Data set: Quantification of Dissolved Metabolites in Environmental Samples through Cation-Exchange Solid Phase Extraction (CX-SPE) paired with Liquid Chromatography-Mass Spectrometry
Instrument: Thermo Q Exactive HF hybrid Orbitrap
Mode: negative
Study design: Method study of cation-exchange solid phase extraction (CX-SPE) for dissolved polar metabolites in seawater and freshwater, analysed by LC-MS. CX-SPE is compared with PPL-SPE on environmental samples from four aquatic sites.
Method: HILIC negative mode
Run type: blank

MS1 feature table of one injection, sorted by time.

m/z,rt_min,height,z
306.115,1.46,1.1e5,-
195.139,1.46,1.1e5,-
236.106,1.46,1.1e5,-
299.166,1.46,1.1e5,-
325.146,1.46,1.1e5,-
357.172,1.46,9.0e4,-
256.030,1.46,8.0e4,-
355.156,1.46,8.0e4,-
359.061,1.46,6.9e4,-
276.097,1.46,5.9e4,-
333.081,1.46,5.7e4,-
301.109,1.48,3.0e5,-
208.000,1.48,2.0e5,-
331.066,1.48,1.7e5,-
343.066,1.48,1.4e5,-
221.155,1.48,1.4e5,-
257.155,1.48,1.3e5,-
255.070,1.48,1.3e5,-
272.061,1.48,1.2e5,-
201.149,1.48,9.7e4,-
269.140,1.48,8.5e4,-
339.125,1.48,8.2e4,-
263.108,1.48,8.1e4,-
169.061,1.48,7.9e4,-
327.182,1.48,7.2e4,-
353.141,1.48,5.3e4,-
191.046,1.49,3.2e5,-
235.061,1.49,2.4e5,-
303.070,1.49,2.1e5,-
220.995,1.49,1.7e5,-
229.018,1.49,1.5e5,-
325.109,1.49,1.4e5,-
225.016,1.49,1.4e5,-
329.177,1.49,1.3e5,-
319.065,1.49,1.2e5,-
321.172,1.49,1.2e5,-
327.161,1.49,1.2e5,-
357.082,1.49,1.1e5,-
357.045,1.49,9.5e4,-
236.057,1.49,8.5e4,-
361.078,1.49,8.5e4,-
465.139,1.49,8.4e4,-
313.055,1.49,7.4e4,-
295.156,1.49,7.2e4,-
355.120,1.49,6.8e4,-
264.088,1.49,5.8e4,-
289.055,1.51,3.2e5,-
303.124,1.51,3.0e5,-
315.125,1.51,2.7e5,-
281.151,1.51,2.7e5,-
303.161,1.51,2.6e5,-
295.099,1.51,2.4e5,-
281.083,1.51,2.3e5,-
281.141,1.51,2.0e5,-
315.161,1.51,2.0e5,-
313.145,1.51,1.9e5,-
317.050,1.51,1.9e5,-
287.166,1.51,1.7e5,-
231.139,1.51,1.3e5,-
373.040,1.51,1.2e5,-
333.172,1.51,1.2e5,-
248.101,1.51,1.0e5,-
307.119,1.51,1.0e5,-
307.065,1.51,9.6e4,-
302.149,1.51,6.4e4,-
295.135,1.51,5.5e4,-
207.103,1.53,3.7e5,-
187.134,1.53,3.5e5,-
267.103,1.53,2.7e5,-
229.124,1.53,2.6e5,-
287.093,1.53,2.6e5,-
247.062,1.53,2.5e5,-
315.071,1.53,2.4e5,-
178.087,1.53,1.9e5,-
291.161,1.53,1.8e5,-
285.150,1.53,1.8e5,-
290.086,1.53,1.8e5,-
224.020,1.53,1.7e5,-
317.177,1.53,1.6e5,-
225.150,1.53,1.5e5,-
193.069,1.53,1.3e5,-
341.140,1.53,1.2e5,-
288.133,1.53,1.2e5,-
307.099,1.53,1.2e5,-
328.029,1.53,1.1e5,-
297.153,1.53,1.1e5,-
289.073,1.53,9.0e4,-
312.071,1.53,9.0e4,-
163.112,1.53,8.5e4,-
267.161,1.53,7.6e4,-
305.050,1.53,7.3e4,-
225.092,1.54,3.4e5,-
221.046,1.54,3.0e5,-
170.028,1.54,2.1e5,-
315.034,1.54,1.6e5,-
307.156,1.54,1.3e5,-
219.139,1.54,1.3e5,-
209.046,1.54,1.3e5,-
334.032,1.54,7.6e4,-
289.109,1.56,3.7e5,1
297.078,1.56,3.5e5,-
261.078,1.56,3.4e5,-
279.103,1.56,3.4e5,-
277.109,1.56,2.9e5,-
285.114,1.56,2.6e5,-
61.017,1.56,1.9e5,-
299.093,1.56,1.8e5,-
235.122,1.56,1.6e5,-
215.054,1.56,1.6e5,-
293.140,1.56,1.5e5,-
160.051,1.56,1.4e5,-
317.104,1.56,1.4e5,-
283.135,1.56,1.4e5,-
291.088,1.56,1.4e5,-
265.109,1.56,1.4e5,-
255.034,1.56,1.3e5,-
237.059,1.56,1.2e5,-
149.979,1.56,1.2e5,-
309.115,1.56,1.2e5,-
260.130,1.56,1.2e5,-
89.023,1.56,1.1e5,-
272.138,1.56,1.0e5,-
331.192,1.56,9.2e4,-
297.114,1.57,3.7e5,-
61.115,1.57,3.2e5,-
271.098,1.57,3.2e5,-
190.026,1.57,3.1e5,-
275.130,1.57,3.0e5,-
212.017,1.57,2.8e5,-
259.134,1.57,2.8e5,-
329.050,1.57,2.6e5,-
329.086,1.57,2.5e5,-
208.061,1.57,2.5e5,-
205.123,1.57,2.3e5,-
313.109,1.57,2.2e5,-
265.083,1.57,2.0e5,-
319.156,1.57,1.9e5,-
269.119,1.57,1.9e5,-
339.067,1.57,1.9e5,-
273.078,1.57,1.9e5,-
212.875,1.57,1.9e5,-
331.120,1.57,1.8e5,-
263.129,1.57,1.8e5,-
148.113,1.57,1.7e5,-
327.125,1.57,1.6e5,-
266.104,1.57,1.6e5,-
345.135,1.57,1.5e5,-
241.124,1.57,1.5e5,-
315.088,1.57,1.4e5,-
305.104,1.57,1.3e5,-
285.078,1.57,1.3e5,-
311.094,1.57,1.2e5,-
61.998,1.57,1.2e5,-
251.093,1.57,1.2e5,-
343.120,1.57,1.2e5,-
206.979,1.57,1.2e5,-
258.045,1.57,1.2e5,-
329.104,1.57,1.1e5,-
263.166,1.57,1.1e5,-
185.154,1.57,1.1e5,-
231.030,1.57,1.0e5,-
293.050,1.57,9.3e4,-
241.145,1.57,8.5e4,-
275.057,1.57,8.1e4,-
303.034,1.59,3.4e5,-
257.082,1.59,3.2e5,-
215.108,1.59,3.0e5,-
291.124,1.59,2.5e5,-
273.045,1.59,2.2e5,-
283.639,1.59,2.1e5,-
233.046,1.59,1.9e5,-
305.140,1.59,1.6e5,-
149.097,1.59,1.5e5,-
343.156,1.59,1.4e5,-
239.108,1.59,1.3e5,-
261.150,1.59,1.3e5,-
227.664,1.59,1.3e5,-
135.081,1.59,1.1e5,-
255.140,1.59,9.1e4,-
310.146,1.59,8.4e4,-
197.020,1.60,3.7e5,-
65.997,1.60,3.2e5,-
249.114,1.60,3.0e5,-
121.065,1.60,3.0e5,-
273.150,1.60,2.8e5,-
61.017,1.60,2.2e5,-
243.140,1.60,2.2e5,-
283.098,1.60,2.2e5,-
67.029,1.60,2.0e5,-
221.118,1.60,1.9e5,-
237.150,1.60,1.8e5,-
303.088,1.60,1.7e5,-
160.062,1.60,1.4e5,-
104.024,1.60,1.2e5,-
191.094,1.60,1.2e5,-
161.046,1.60,1.2e5,-
339.201,1.60,1.2e5,-
201.149,1.60,1.1e5,-
107.037,1.60,1.1e5,-
347.151,1.60,1.1e5,-
305.177,1.60,1.0e5,-
238.036,1.60,1.0e5,-
312.161,1.60,1.0e5,-
314.177,1.60,9.8e4,-
357.135,1.60,9.7e4,-
223.044,1.60,9.5e4,-
233.155,1.60,9.5e4,-
85.040,1.60,7.6e4,-
289.145,1.62,3.1e5,-
231.066,1.62,2.9e5,-
198.059,1.62,2.8e5,-
201.092,1.62,2.4e5,-
243.067,1.62,2.1e5,-
239.039,1.62,1.8e5,-
329.140,1.62,1.7e5,-
319.120,1.62,1.6e5,-
249.093,1.62,1.4e5,-
283.629,1.62,1.4e5,-
210.004,1.62,1.3e5,-
237.114,1.62,1.3e5,-
199.113,1.62,1.2e5,-
251.129,1.62,1.2e5,-
201.128,1.62,1.1e5,-
225.114,1.62,1.0e5,-
321.135,1.62,1.0e5,-
201.023,1.62,1.0e5,-
249.971,1.62,9.8e4,-
235.098,1.64,3.3e5,-
263.093,1.64,3.2e5,-
301.018,1.64,3.0e5,-
116.934,1.64,2.8e5,-
329.014,1.64,2.7e5,-
179.053,1.64,2.4e5,-
211.279,1.64,2.1e5,-
200.031,1.64,1.7e5,-
268.083,1.64,1.6e5,-
207.030,1.64,1.5e5,-
242.013,1.64,1.5e5,-
270.078,1.64,1.2e5,-
280.099,1.64,1.2e5,-
282.099,1.64,1.0e5,-
240.052,1.64,1.0e5,-
359.151,1.64,1.0e5,-
61.004,1.64,1.0e5,-
283.063,1.64,9.5e4,-
195.102,1.64,9.0e4,-
236.093,1.64,9.0e4,-
328.156,1.64,9.0e4,-
250.145,1.64,8.2e4,-
122.035,1.65,3.4e5,-
123.067,1.65,2.8e5,-
161.083,1.65,2.3e5,-
105.959,1.65,2.0e5,-
129.989,1.65,1.9e5,-
174.078,1.65,1.5e5,-
333.135,1.65,1.5e5,-
251.104,1.65,1.3e5,-
232.106,1.65,1.3e5,-
135.056,1.65,1.2e5,-
288.125,1.65,1.1e5,-
94.040,1.65,9.9e4,-
314.141,1.65,9.4e4,-
250.109,1.65,9.1e4,-
473.284,1.65,8.5e4,-
249.077,1.67,3.4e5,-
205.051,1.67,3.3e5,-
173.035,1.67,3.1e5,-
207.139,1.67,2.8e5,-
224.002,1.67,2.8e5,-
159.102,1.67,2.7e5,-
179.107,1.67,2.7e5,-
227.108,1.67,2.3e5,-
200.002,1.67,1.7e5,-
210.060,1.67,1.7e5,-
187.113,1.67,1.4e5,-
300.161,1.67,1.4e5,-
227.129,1.67,1.3e5,-
275.039,1.67,1.2e5,-
229.051,1.67,1.1e5,-
211.077,1.67,9.2e4,-
345.045,1.67,8.7e4,-
87.044,1.68,3.2e5,-
223.113,1.68,2.8e5,-
239.072,1.68,2.3e5,-
241.087,1.68,2.1e5,-
289.018,1.68,1.9e5,-
189.128,1.68,1.9e5,-
298.094,1.68,1.8e5,-
137.011,1.68,1.7e5,-
215.165,1.68,1.6e5,-
217.051,1.68,1.6e5,-
259.062,1.68,1.5e5,-
254.997,1.68,1.3e5,-
255.067,1.68,1.2e5,-
195.030,1.68,1.1e5,-
74.024,1.68,1.1e5,-
267.034,1.68,8.8e4,-
249.057,1.68,7.8e4,-
108.021,1.70,2.3e5,-
228.070,1.70,2.1e5,-
84.008,1.70,1.1e5,-
109.016,1.70,9.1e4,-
84.019,1.70,8.0e4,-
261.024,1.70,7.5e4,-
224.013,1.70,7.4e4,-
165.092,1.70,7.3e4,-
185.118,1.71,3.4e5,-
223.098,1.71,1.5e5,-
122.024,1.71,1.4e5,-
185.097,1.71,1.2e5,-
305.177,1.71,9.6e4,-
302.104,1.71,7.6e4,-
161.035,1.71,7.5e4,-
161.097,1.73,2.3e5,-
235.134,1.73,1.6e5,-
139.076,1.73,1.2e5,-
132.867,1.73,8.3e4,-
209.118,1.73,8.0e4,-
124.051,1.74,3.6e5,-
134.035,1.74,3.6e5,-
122.035,1.74,3.3e5,-
186.078,1.74,3.3e5,-
111.055,1.74,3.2e5,-
138.067,1.74,2.8e5,-
256.102,1.74,2.7e5,-
107.024,1.74,2.7e5,-
177.078,1.74,2.6e5,-
96.056,1.74,2.5e5,-
134.072,1.74,2.4e5,-
108.056,1.74,2.3e5,-
93.008,1.74,2.1e5,-
97.040,1.74,2.1e5,-
149.046,1.74,2.0e5,-
287.003,1.74,2.0e5,-
191.002,1.74,1.6e5,-
188.093,1.74,1.5e5,-
164.035,1.74,1.4e5,-
210.078,1.74,1.3e5,-
125.035,1.74,1.3e5,-
216.089,1.74,1.1e5,-
181.087,1.74,1.0e5,-
133.040,1.74,9.6e4,-
277.073,1.74,8.5e4,-
267.025,1.74,8.0e4,-
158.072,1.74,5.9e4,-
262.109,1.74,5.7e4,-
159.067,1.76,3.6e5,-
197.028,1.76,2.7e5,-
144.056,1.76,2.2e5,-
173.097,1.76,1.3e5,-
197.061,1.76,1.2e5,-
258.045,1.76,1.1e5,-
156.056,1.76,9.2e4,-
119.024,1.76,7.9e4,-
115.029,1.76,6.5e4,-
265.018,1.78,2.0e5,-
201.056,1.78,1.5e5,-
171.081,1.78,9.6e4,-
156.066,1.78,7.5e4,-
176.079,1.78,7.4e4,-
273.024,1.78,7.0e4,-
199.077,1.79,1.9e5,-
168.103,1.79,1.9e5,-
164.071,1.79,1.7e5,-
231.992,1.79,1.1e5,-
141.055,1.79,8.8e4,-
264.125,1.79,5.6e4,-
241.046,1.81,3.3e5,-
180.030,1.81,2.9e5,-
242.086,1.81,2.5e5,1
175.113,1.81,2.4e5,-
167.035,1.81,2.4e5,-
242.177,1.81,2.1e5,-
227.071,1.81,2.0e5,-
187.076,1.81,1.9e5,-
197.082,1.81,1.3e5,-
112.998,1.81,1.3e5,-
179.086,1.81,1.0e5,-
239.093,1.81,9.4e4,-
201.113,1.81,9.4e4,-
248.093,1.81,8.8e4,-
201.150,1.81,8.3e4,-
305.050,1.81,8.2e4,-
233.013,1.81,7.1e4,-
136.942,1.81,6.9e4,-
297.154,1.81,6.5e4,-
279.067,1.81,6.5e4,-
210.114,1.81,6.2e4,-
156.996,1.81,6.0e4,-
145.123,1.81,4.5e4,-
151.039,1.82,3.3e5,-
157.065,1.82,1.2e5,-
153.001,1.82,1.1e5,-
243.070,1.82,1.1e5,-
272.019,1.82,1.0e5,-
117.019,1.82,7.4e4,-
203.035,1.82,6.4e4,-
262.146,1.82,6.0e4,-
169.123,1.82,5.9e4,-
248.130,1.82,5.6e4,-
